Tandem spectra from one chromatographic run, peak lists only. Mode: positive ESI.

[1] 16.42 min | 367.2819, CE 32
m/z	Int.
335.1670	100
367.2848	69
353.1761	27
333.1519	20
338.9326	4
72.9376	4
321.2260	4
95.0860	4
81.0701	4
237.0579	3
331.1391	3
308.2653	3
283.1142	2
178.9818	2
151.0213	2
90.9482	2
128.9647	2
302.8122	2
55.9349	2
93.0706	2
69.0703	2
109.1000	2
70.9581	2
132.9585	2
138.0559	2

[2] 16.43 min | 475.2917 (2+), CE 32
m/z	Int.
107.0496	100
149.0601	59
457.3651	39
439.3616	37
95.0852	33
71.0858	25
163.1117	24
97.1011	24
176.9692	20
236.9916	18
413.2304	17
81.0700	16
85.1018	16
80.9482	14
303.2315	14
167.0717	13
135.1168	12
83.0851	12
312.0811	11
124.0859	11
113.9499	10
174.9700	10
76.4266	10
136.7104	10

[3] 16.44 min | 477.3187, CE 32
m/z	Int.
53.0364	100
81.0702	94
197.1166	92
459.3884	84
111.0439	76
107.0488	76
441.3797	70
433.3700	55
93.0704	50
185.0134	49
109.1010	47
145.1042	45
80.9480	44
417.3822	44
57.0700	40
107.0861	40
67.0539	37
135.0775	35

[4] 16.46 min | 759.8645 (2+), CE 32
m/z	Int.
598.8914	100
439.9157	33
599.8929	33
757.8658	23
596.8977	17
405.8746	13
435.9233	11
920.8366	10
453.9274	9
343.1943	9
584.8990	8
600.9000	8
597.8984	8
612.8890	8
437.9213	7
440.9165	7
291.8021	6
397.9021	6
303.8046	5
423.8857	5
512.8512	4
538.8629	4
556.8760	4
755.8531	4
307.8025	4
308.8041	4
918.8329	4
921.8326	4
454.9269	4
331.8039	4
377.8779	4
273.7960	4
406.8756	4
613.8873	4
594.9001	4
743.8849	4

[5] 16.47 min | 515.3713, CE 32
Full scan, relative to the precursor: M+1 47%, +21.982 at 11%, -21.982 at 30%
m/z	Int.
515.3722	100
497.3669	2
443.1564	2
184.0734	1
128.8336	1
128.8513	1
131.0277	1

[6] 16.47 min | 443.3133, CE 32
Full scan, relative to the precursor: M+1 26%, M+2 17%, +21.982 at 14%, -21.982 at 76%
m/z	Int.
443.3157	100
57.0701	2
121.1011	2
267.8523	2
375.2242	1

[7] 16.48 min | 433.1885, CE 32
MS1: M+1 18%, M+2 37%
m/z	Int.
433.1870	100
243.0150	31
361.1682	29
283.0473	25
211.0267	23
257.0315	22
140.9843	21
229.0001	20
185.0114	19
157.0160	17
165.0218	16
191.0368	15
177.0219	15
295.0467	14
215.0232	13
189.0034	11
169.0159	11
143.0001	11
201.0040	11
223.0240	11
131.0012	11
151.0060	10
167.0018	10
179.0370	10
297.0638	9
205.0520	9
170.9953	9
375.2261	9
269.0312	9
193.0158	9
139.0057	9
203.0286	9
335.0799	9
183.0318	8
271.0471	8
321.0615	8

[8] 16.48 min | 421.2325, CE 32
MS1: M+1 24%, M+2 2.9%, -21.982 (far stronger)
m/z	Int.
421.2292	100
349.2114	79
335.1656	4
116.9928	2
385.1852	1
350.2137	1
385.3082	1
333.1501	1
403.3290	1

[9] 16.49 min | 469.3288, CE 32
m/z	Int.
246.1593	100
295.3198	24
451.3166	20
302.2209	16

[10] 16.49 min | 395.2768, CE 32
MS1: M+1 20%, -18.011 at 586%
m/z	Int.
395.2800	100
323.1895	5
85.0642	4
363.1955	4

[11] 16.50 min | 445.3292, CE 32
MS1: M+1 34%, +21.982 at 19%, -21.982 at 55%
m/z	Int.
176.9926	100
120.9658	15
335.1697	13
365.3066	10
373.2155	7
95.0859	7
359.0322	6
81.0702	5
73.0469	5
119.0845	4
302.7868	4
121.1027	4
67.0547	4
57.0703	4
109.1021	4
123.1184	3
131.0876	3
198.1711	3
69.0701	3

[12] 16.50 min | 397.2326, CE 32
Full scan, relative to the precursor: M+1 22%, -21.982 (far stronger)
m/z	Int.
397.2321	100
325.2114	50
116.9921	2
325.2795	1

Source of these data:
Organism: Homo sapiens
Instrument: Thermo Q Exactive HF-X Orbitrap
Preparation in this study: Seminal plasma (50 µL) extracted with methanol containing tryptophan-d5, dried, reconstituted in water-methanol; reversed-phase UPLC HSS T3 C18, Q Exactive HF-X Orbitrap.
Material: NIST SRM 1950 blood plasma
Run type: standard
Run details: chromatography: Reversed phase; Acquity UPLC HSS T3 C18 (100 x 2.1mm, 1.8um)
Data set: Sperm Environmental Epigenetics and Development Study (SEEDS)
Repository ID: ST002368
